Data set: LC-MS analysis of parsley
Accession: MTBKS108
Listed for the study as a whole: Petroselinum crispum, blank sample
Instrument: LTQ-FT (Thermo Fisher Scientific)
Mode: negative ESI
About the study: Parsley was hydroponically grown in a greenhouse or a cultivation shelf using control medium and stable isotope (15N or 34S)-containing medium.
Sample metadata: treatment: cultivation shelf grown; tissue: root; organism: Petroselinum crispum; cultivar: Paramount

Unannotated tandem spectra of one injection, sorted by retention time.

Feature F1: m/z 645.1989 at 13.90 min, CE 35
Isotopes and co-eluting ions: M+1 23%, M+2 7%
{627.3024, 100} {626.4030, 53} {541.2440, 49} {261.1515, 23} {481.2870, 18} {480.2001, 18} {625.2847, 16} {303.1706, 13} {540.3625, 9} {304.1103, 8}

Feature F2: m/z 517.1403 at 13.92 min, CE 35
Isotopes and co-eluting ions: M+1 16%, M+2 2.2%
{401.0450, 100} {325.9206, 90} {243.2231, 36} {499.0963, 32} {369.9841, 25}

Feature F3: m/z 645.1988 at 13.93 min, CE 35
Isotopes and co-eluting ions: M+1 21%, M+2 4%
{627.3206, 100} {541.2350, 44} {566.2526, 23} {260.7643, 18} {323.0111, 11} {509.1186, 9} {305.2722, 9} {530.2283, 8} {499.1736, 8} {321.2200, 7}

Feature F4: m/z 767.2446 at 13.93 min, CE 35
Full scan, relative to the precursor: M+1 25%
{383.1933, 100}

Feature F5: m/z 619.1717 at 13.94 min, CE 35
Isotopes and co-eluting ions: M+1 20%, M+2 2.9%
{587.2608, 100} {429.2260, 83} {543.2464, 58} {471.2388, 31} {601.3342, 26} {525.3375, 8} {411.2750, 8} {453.2385, 8} {575.3481, 3} {569.1623, 3}

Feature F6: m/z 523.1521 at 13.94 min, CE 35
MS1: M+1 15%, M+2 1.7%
{261.1193, 100} {389.0765, 50} {243.2703, 14} {347.1998, 13} {505.2667, 11} {307.0701, 10} {487.1384, 10} {489.1718, 8} {358.3711, 8} {272.1964, 6}

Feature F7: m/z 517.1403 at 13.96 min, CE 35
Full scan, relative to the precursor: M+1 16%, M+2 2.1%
{404.3817, 100} {385.2644, 77} {340.9420, 73} {457.0642, 41} {247.0116, 16} {401.1425, 12}

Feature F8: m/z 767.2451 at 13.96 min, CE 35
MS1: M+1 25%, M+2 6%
{383.2486, 100}

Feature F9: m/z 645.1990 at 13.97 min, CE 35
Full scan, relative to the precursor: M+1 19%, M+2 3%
{627.2680, 100} {601.1135, 29} {498.7740, 27} {541.4863, 24} {511.2725, 16} {595.4702, 15} {506.3788, 15} {567.4068, 10} {539.3055, 10} {305.2522, 9}

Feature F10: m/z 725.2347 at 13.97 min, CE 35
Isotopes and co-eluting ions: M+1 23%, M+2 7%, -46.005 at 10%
{383.1727, 100}

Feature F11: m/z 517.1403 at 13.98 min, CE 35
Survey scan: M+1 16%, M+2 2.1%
{344.2937, 100} {196.9240, 83} {484.2580, 70} {292.1728, 55} {383.2689, 32} {313.9583, 30} {431.4473, 30} {500.5993, 27}

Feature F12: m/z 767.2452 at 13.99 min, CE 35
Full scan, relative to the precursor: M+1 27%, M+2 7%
{383.1807, 100}

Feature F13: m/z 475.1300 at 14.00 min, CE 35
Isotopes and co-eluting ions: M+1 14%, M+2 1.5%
{456.9897, 100} {357.2129, 42} {395.0776, 42} {384.9164, 36} {299.2193, 22} {374.0175, 15} {297.3419, 14} {313.0262, 13} {387.3116, 10} {324.0849, 10}

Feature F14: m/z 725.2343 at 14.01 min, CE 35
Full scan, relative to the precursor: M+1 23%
{383.1638, 100}

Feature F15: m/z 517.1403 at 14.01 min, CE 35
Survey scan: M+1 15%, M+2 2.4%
{431.2953, 100} {473.1660, 79} {383.8712, 58} {403.4554, 54} {402.1603, 51} {306.6772, 43} {274.0059, 40} {346.0488, 39} {311.2277, 38} {197.1928, 33}

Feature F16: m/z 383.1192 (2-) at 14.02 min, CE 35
{365.1490, 100} {207.1306, 83} {323.1719, 70} {341.1727, 41} {112.9910, 41} {174.9960, 40} {321.1890, 23} {129.0237, 16} {156.9226, 9} {246.8736, 7}

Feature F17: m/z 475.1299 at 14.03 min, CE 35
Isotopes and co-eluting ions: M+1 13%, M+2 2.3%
{457.2463, 100} {299.0457, 49} {133.0357, 45} {439.3241, 45} {341.1611, 41} {212.0796, 20} {359.1642, 18} {271.2676, 15} {455.9460, 15} {338.9969, 15}

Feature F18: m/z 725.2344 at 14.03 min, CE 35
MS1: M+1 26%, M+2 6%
{383.1417, 100}

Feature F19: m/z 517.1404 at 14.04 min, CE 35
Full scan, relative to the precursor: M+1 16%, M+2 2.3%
{431.1281, 100} {500.2369, 75} {438.0585, 42} {267.9927, 38} {346.1850, 23} {386.0720, 17} {456.3952, 13} {314.0999, 9} {412.4774, 8} {448.8942, 7}

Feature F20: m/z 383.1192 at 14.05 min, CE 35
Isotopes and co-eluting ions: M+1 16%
{365.1768, 100} {323.2390, 74} {207.1192, 60} {174.9940, 43} {341.2020, 40} {112.9083, 39} {321.1696, 24} {161.0007, 14} {157.0592, 11} {115.0348, 8}

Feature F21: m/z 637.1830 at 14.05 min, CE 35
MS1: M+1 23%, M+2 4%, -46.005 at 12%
{295.2245, 100} {337.1743, 25} {277.1317, 11} {293.2607, 7} {619.2050, 6} {531.0880, 6} {306.2301, 5} {503.0120, 5} {471.4810, 4} {473.4608, 3}

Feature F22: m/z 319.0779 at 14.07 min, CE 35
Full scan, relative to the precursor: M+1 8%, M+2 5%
{301.0313, 100} {239.0637, 32} {283.1375, 2}

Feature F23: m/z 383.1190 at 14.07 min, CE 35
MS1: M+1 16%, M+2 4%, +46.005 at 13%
{365.1964, 100} {207.0654, 84} {323.1523, 82} {113.0243, 38} {175.0359, 33} {321.2686, 27} {341.1947, 24} {347.1560, 15} {156.8790, 11} {160.9278, 9}

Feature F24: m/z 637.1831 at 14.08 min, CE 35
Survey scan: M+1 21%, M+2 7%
{295.1724, 100} {337.1691, 15} {383.2010, 8} {298.8552, 7} {503.1859, 7} {445.3742, 5} {618.0686, 5} {490.5191, 4} {395.2924, 3} {557.1781, 3}

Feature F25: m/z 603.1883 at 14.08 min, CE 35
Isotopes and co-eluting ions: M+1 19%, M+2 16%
{543.2492, 100} {471.2716, 37} {525.2338, 33} {585.2413, 20} {442.0921, 19} {341.3137, 9} {260.8172, 7} {505.5947, 7} {469.1476, 7} {559.5004, 5}

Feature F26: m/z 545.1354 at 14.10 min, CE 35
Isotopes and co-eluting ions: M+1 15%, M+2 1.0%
{527.2607, 100} {369.1389, 65} {485.4056, 43} {501.1849, 36} {365.3420, 31} {441.0314, 28} {203.1270, 27} {341.2228, 22} {499.0638, 17} {399.2188, 15}

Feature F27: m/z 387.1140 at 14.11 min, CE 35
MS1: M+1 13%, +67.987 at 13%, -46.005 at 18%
{341.2252, 100}

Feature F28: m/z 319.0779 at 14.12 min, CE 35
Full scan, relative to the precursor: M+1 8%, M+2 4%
{301.0009, 100} {239.0450, 31}

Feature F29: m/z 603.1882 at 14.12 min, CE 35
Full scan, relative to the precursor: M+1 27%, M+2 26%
{543.2693, 100} {525.3343, 60} {261.0453, 28} {471.3939, 27} {361.0740, 26} {469.0007, 24} {411.2685, 19} {431.2465, 19} {585.3869, 17} {341.2550, 17}

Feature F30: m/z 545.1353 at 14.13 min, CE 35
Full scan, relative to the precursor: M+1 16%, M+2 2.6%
{203.0784, 100} {369.2319, 83} {527.1992, 37} {485.0699, 32} {399.0286, 22} {275.1126, 15} {501.2711, 12} {392.8829, 12} {161.1141, 11} {383.0516, 9}

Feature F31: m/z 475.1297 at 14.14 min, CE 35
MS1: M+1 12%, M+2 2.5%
{389.2295, 100} {342.3007, 6} {371.1512, 5} {325.2239, 3} {458.3256, 2}

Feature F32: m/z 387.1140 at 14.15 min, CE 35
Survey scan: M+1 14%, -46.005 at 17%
{341.1555, 100}

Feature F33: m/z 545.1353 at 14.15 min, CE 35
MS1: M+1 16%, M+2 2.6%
{342.1442, 100} {202.8773, 54} {527.8240, 25} {412.1558, 22} {204.1197, 15} {369.2927, 14} {304.2141, 11} {207.1309, 10} {528.6878, 9} {502.1082, 9}

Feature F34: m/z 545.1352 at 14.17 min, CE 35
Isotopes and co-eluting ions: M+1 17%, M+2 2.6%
{203.0231, 100} {527.1508, 17} {341.1349, 12} {369.1726, 11}

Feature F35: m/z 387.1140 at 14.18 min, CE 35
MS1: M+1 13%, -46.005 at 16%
{341.1559, 100}

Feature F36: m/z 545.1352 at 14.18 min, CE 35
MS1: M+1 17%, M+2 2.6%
{342.1511, 100} {203.0371, 63} {528.1556, 50} {204.0541, 27} {412.1547, 22} {238.0500, 16} {485.2324, 10} {502.4052, 8} {243.2161, 7} {373.1359, 6}

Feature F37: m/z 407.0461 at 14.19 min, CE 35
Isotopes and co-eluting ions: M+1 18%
{203.0180, 100} {389.2898, 20} {346.0693, 9} {278.1891, 8} {216.9907, 8} {371.2134, 5} {361.2870, 5} {344.0093, 4} {259.9417, 4} {310.9913, 3}

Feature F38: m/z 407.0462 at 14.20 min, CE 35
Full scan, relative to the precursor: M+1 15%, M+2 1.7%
{203.0468, 100} {286.2723, 6} {389.1496, 5} {301.0730, 3} {346.9565, 2}

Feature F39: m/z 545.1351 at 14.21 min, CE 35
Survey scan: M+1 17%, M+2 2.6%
{202.9064, 100} {204.1996, 82} {342.2674, 60} {502.0976, 52} {483.3411, 30} {528.5263, 25} {412.2266, 15} {527.8190, 14} {504.3936, 13} {175.9384, 9}

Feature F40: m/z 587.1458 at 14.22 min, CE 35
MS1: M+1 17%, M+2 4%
{431.3571, 100} {452.9210, 89} {568.7542, 56} {406.9537, 41} {569.5309, 40} {440.0734, 35} {383.2119, 32} {567.9786, 30} {556.1882, 23} {303.9551, 19}

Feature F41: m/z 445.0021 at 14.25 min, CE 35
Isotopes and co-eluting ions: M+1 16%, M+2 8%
{202.9706, 100}

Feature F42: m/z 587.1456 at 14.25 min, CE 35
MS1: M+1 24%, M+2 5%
{452.9976, 100} {451.2921, 33} {551.2133, 31} {569.3599, 29} {515.3973, 22} {431.1322, 18} {429.2496, 13} {245.1974, 10} {256.0304, 10} {488.9799, 9}

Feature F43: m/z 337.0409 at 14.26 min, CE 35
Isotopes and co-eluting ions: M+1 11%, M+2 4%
{277.0824, 100} {203.0325, 3} {168.9337, 3}

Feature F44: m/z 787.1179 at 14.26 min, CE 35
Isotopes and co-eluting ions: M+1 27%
{445.1720, 100} {426.8464, 35} {282.3455, 15} {545.2684, 9} {724.2299, 9} {584.1677, 7} {652.9834, 5} {646.9902, 4} {538.9279, 3} {292.9416, 3}

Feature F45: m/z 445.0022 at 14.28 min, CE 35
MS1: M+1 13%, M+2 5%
{202.9834, 100}

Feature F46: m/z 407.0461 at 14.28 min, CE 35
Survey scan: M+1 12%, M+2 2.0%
{204.0204, 100} {203.1144, 83} {254.0610, 56} {272.1528, 23} {389.4441, 21} {184.8114, 20} {373.0816, 20} {246.1180, 13} {215.0210, 12} {274.0521, 8}

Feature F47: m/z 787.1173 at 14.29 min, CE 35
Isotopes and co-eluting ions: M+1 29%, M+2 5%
{445.0642, 100} {427.0869, 23} {583.0646, 23} {479.3079, 14} {603.4695, 13} {545.4914, 12} {518.1312, 9} {414.8149, 9} {296.8918, 8} {609.1317, 7}

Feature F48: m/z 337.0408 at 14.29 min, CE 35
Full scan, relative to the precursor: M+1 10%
{277.1709, 100} {203.0689, 5} {168.9601, 2} {156.8056, 2}

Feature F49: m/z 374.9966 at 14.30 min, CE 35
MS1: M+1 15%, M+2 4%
{203.0453, 100} {132.9105, 18} {240.9864, 7}

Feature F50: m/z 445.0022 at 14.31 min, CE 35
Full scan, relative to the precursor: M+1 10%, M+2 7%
{202.9895, 100}

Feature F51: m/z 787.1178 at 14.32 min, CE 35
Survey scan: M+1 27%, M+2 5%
{445.0770, 100} {741.8981, 12} {768.3176, 9} {699.0381, 8} {545.3392, 7} {241.1924, 6} {582.7988, 6} {382.9507, 6} {640.7956, 4} {427.0568, 4}

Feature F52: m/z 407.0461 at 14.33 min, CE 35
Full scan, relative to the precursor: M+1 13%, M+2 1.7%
{204.0497, 100} {202.9753, 66} {320.1422, 61} {272.1703, 51} {390.2978, 32} {254.1474, 16} {286.3536, 15} {272.9765, 14} {250.8954, 11} {364.2066, 10}

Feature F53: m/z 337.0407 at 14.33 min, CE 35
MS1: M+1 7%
{277.1039, 100}

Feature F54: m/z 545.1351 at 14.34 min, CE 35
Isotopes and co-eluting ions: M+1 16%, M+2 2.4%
{413.0686, 100} {203.0570, 63} {205.0568, 21} {343.1297, 19} {326.1973, 13} {457.2230, 13} {204.0924, 10} {323.2092, 9} {529.2098, 9} {331.3418, 9}

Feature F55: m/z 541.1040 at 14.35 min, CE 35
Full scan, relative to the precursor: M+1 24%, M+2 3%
{199.0831, 100} {379.2303, 92} {216.9326, 62} {451.0859, 35} {241.2192, 26} {502.8333, 24} {341.2103, 15} {333.1952, 15}

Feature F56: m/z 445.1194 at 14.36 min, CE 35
{203.0240, 100}

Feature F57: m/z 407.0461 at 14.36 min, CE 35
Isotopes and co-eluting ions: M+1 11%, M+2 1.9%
{254.1670, 100} {203.9845, 81} {203.1839, 75} {342.0809, 69} {272.1367, 63} {390.2751, 53} {331.9999, 51} {320.0828, 41} {274.0847, 33} {179.1984, 30}

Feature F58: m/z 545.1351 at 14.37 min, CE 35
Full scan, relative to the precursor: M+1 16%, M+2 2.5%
{413.1476, 100} {342.9863, 21} {202.9297, 9} {457.3581, 9} {380.3036, 5} {321.2536, 3} {501.1119, 3} {458.8389, 2}

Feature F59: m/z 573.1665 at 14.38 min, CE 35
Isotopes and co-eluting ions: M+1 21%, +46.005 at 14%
{474.9513, 100} {382.8627, 55} {257.1120, 31} {372.7871, 31} {468.8362, 24} {242.0696, 20} {335.1765, 17} {394.9739, 13} {369.4426, 12} {441.0577, 12}

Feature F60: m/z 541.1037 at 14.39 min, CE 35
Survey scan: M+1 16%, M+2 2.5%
{198.9911, 100} {154.9404, 18} {409.2568, 6} {509.4036, 5} {427.0082, 4} {255.2002, 2} {505.4556, 2}

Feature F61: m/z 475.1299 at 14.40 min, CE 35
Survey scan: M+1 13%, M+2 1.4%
{430.9251, 100} {132.8232, 85} {306.1291, 83} {385.2175, 61} {193.2469, 27} {275.2272, 26} {386.9906, 24} {410.1903, 22} {456.9447, 22} {253.3172, 17}

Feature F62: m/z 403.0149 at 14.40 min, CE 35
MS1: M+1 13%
{275.0781, 100} {305.0163, 77} {257.0189, 59} {384.1895, 58} {287.2797, 43} {385.0540, 40} {159.0107, 30} {359.1560, 28} {357.8770, 25} {199.0195, 21}

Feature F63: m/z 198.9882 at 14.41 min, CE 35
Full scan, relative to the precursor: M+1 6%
{154.9120, 100}

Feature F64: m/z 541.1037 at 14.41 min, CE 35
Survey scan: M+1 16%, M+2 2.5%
{198.9807, 100} {199.9272, 42} {154.9656, 12} {444.1104, 10} {410.0288, 7} {156.0811, 6} {333.0871, 4} {396.3330, 3} {236.9511, 2} {451.9261, 2}

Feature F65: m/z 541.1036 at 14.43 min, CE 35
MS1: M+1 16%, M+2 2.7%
{198.9010, 100} {154.9352, 7}

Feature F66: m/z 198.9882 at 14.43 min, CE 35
{154.9391, 100}

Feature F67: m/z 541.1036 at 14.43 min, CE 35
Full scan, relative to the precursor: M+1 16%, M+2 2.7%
{198.9262, 100} {200.0067, 55} {154.8723, 9} {155.9931, 4} {379.1548, 4} {342.1407, 3}

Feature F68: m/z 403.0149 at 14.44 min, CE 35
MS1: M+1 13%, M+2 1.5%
{305.1115, 100} {384.7484, 70} {198.9934, 70} {274.1391, 44} {329.2783, 41} {315.2231, 37} {385.3874, 35} {258.9122, 35} {290.9718, 27} {192.9957, 26}

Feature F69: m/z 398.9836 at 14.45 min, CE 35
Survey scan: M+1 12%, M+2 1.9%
{198.9214, 100} {154.9706, 23} {137.0265, 2}

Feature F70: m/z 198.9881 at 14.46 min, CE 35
{154.9612, 100}

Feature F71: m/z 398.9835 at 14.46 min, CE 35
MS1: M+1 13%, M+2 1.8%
{198.9152, 100} {154.9813, 24} {136.9028, 3}

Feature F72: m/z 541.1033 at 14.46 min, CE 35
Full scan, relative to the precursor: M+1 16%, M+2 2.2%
{198.9604, 100} {444.1296, 21} {199.9162, 20} {155.1032, 11} {452.0318, 5} {342.0098, 5} {156.0817, 5} {510.4620, 4} {450.4112, 3} {318.7940, 3}

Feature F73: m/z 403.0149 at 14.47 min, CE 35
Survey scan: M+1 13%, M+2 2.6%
{358.9941, 100} {385.0822, 87} {305.0391, 71} {360.3607, 21} {299.2291, 18} {384.3436, 14} {198.9133, 13} {267.3253, 12} {155.0095, 9} {315.3513, 9}

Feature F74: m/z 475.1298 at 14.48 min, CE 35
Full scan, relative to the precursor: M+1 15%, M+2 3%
{430.9123, 100} {236.8648, 15} {387.0029, 15} {341.2630, 6} {457.1113, 5} {133.0490, 5} {455.3958, 3} {385.1853, 3} {343.0155, 3} {306.3830, 2}

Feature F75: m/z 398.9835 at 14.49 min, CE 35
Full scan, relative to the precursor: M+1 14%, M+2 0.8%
{198.9931, 100} {154.9529, 21} {136.9658, 3}

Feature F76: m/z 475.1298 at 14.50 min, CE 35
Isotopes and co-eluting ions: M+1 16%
{430.9828, 100} {236.9299, 16} {387.0806, 13} {133.1453, 4} {457.3235, 3} {275.0671, 3} {395.2237, 3}

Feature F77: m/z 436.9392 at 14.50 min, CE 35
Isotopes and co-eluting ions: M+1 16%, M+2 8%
{236.9133, 100} {199.0043, 8} {154.9919, 3} {193.0192, 3}

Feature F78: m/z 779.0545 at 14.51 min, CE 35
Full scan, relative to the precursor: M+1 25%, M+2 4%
{437.1520, 100} {436.5244, 90} {623.4935, 57} {761.7533, 21} {547.0882, 19} {707.8245, 17} {675.3787, 16} {747.3405, 16} {535.1157, 13} {642.9417, 12}

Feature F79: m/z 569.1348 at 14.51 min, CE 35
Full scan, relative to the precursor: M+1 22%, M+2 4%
{285.8907, 100} {435.1204, 89} {327.0629, 79} {324.9256, 64} {525.6596, 56} {286.9741, 56} {389.2573, 55} {551.4847, 44} {482.5675, 38} {407.0051, 34}

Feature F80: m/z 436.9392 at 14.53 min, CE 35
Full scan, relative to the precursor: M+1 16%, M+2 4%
{237.0104, 100} {198.9960, 8} {154.9818, 3} {192.9165, 3}

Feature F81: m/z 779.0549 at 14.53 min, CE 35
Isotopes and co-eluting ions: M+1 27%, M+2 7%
{436.4812, 100} {393.2027, 51} {747.3292, 41} {437.2529, 17} {316.8944, 16} {577.4504, 12} {733.3552, 11} {360.3570, 10} {534.8768, 9} {737.4837, 7}

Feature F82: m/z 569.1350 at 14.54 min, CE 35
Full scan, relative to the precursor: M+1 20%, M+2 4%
{395.1023, 100} {525.1133, 65} {480.9672, 65} {551.3549, 63} {383.1807, 62} {249.0698, 43} {407.4001, 38} {317.1678, 36} {434.9329, 32} {389.0153, 20}

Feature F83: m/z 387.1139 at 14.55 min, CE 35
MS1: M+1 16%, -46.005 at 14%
{341.1431, 100} {271.0161, 33} {369.0186, 27} {299.0440, 15} {283.0438, 7} {343.0349, 5} {256.8781, 4}

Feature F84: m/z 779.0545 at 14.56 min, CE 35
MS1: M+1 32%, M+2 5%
{437.0884, 100} {393.1740, 49} {687.6445, 35} {719.3897, 18} {579.1229, 16} {747.1458, 16} {529.4890, 10} {705.5546, 9} {737.6636, 6} {425.7966, 5}

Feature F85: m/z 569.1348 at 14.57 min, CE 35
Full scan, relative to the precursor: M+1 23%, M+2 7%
{481.0444, 100} {470.8176, 49} {435.2715, 39} {369.2071, 30} {350.9973, 18} {395.2194, 13} {287.1600, 13} {407.3168, 12} {285.7179, 10} {533.1483, 10}

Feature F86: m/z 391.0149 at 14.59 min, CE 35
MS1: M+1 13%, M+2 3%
{199.0369, 100} {191.0068, 77} {372.9219, 47} {155.0083, 29} {257.0537, 13} {302.9760, 11} {286.9738, 10} {272.9928, 8} {345.2136, 7} {258.8747, 4}

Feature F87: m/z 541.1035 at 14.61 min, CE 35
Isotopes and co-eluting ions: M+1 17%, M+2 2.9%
{199.0502, 100} {201.0531, 29} {200.0664, 29} {445.0605, 27} {154.9689, 12} {350.9545, 11} {500.1198, 8} {155.9115, 7} {331.1157, 7} {446.8003, 6}

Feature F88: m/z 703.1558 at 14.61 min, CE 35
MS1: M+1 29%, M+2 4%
{199.0086, 100} {498.8372, 34} {511.3079, 18} {527.3190, 7} {605.3665, 6} {359.8961, 6} {684.9867, 6} {492.9741, 6} {359.1172, 6} {503.2755, 5}

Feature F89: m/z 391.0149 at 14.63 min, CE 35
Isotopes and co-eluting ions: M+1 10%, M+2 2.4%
{199.0168, 100} {191.0722, 98} {154.8657, 16} {373.0457, 5} {303.1809, 2}

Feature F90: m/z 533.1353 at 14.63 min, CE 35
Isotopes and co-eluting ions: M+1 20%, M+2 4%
{515.4666, 100} {489.2751, 35} {325.1379, 33} {449.0110, 26} {237.2252, 14} {429.3176, 8}

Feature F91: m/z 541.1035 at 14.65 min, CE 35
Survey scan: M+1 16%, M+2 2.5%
{444.8848, 100} {199.0396, 61} {200.9410, 56} {342.8834, 40} {350.6984, 40} {420.9919, 35} {154.8811, 33} {525.0255, 21} {200.1563, 18} {368.8304, 16}

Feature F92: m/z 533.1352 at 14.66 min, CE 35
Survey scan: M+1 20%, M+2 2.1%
{473.6154, 100} {515.6116, 70}

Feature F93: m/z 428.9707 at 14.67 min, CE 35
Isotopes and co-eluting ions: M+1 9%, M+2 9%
{236.9219, 100} {190.9961, 70} {199.0395, 17} {411.0670, 6} {155.0031, 5} {385.0840, 2}

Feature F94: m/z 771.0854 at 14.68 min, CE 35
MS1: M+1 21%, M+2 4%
{429.1622, 100} {323.1063, 49} {624.7787, 29} {411.1566, 25} {672.8426, 8} {735.3330, 5} {385.0078, 5} {237.0486, 4} {281.2754, 4}

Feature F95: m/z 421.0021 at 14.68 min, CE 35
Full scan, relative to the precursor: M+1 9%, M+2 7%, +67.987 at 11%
{191.0712, 100} {221.0240, 12} {377.0306, 6}

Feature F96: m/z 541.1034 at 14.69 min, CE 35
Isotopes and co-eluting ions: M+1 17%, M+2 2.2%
{350.9859, 100} {445.1394, 86} {524.8768, 70} {198.9761, 59} {201.0580, 43} {200.0793, 30} {343.3162, 29} {410.3403, 21} {407.1029, 20} {396.0185, 7}

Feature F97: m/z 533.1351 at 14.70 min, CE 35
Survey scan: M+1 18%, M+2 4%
{325.2772, 100} {516.0165, 98} {343.9654, 30}

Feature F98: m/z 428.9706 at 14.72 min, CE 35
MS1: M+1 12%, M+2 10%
{236.9782, 100} {191.0707, 78} {198.9187, 19} {155.0279, 6} {411.1090, 4} {385.0183, 3}

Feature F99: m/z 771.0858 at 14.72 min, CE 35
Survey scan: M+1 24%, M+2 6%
{429.1556, 100} {709.4518, 27} {281.0319, 24} {444.7753, 7} {485.1398, 7} {339.2750, 5} {541.4684, 5} {673.1702, 4}

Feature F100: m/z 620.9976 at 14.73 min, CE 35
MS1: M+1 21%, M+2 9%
{588.3246, 100} {544.4806, 80} {487.0312, 61} {499.1680, 55} {526.2577, 46} {428.9933, 42} {517.1400, 38} {454.2602, 32} {430.3383, 28} {602.2776, 26}
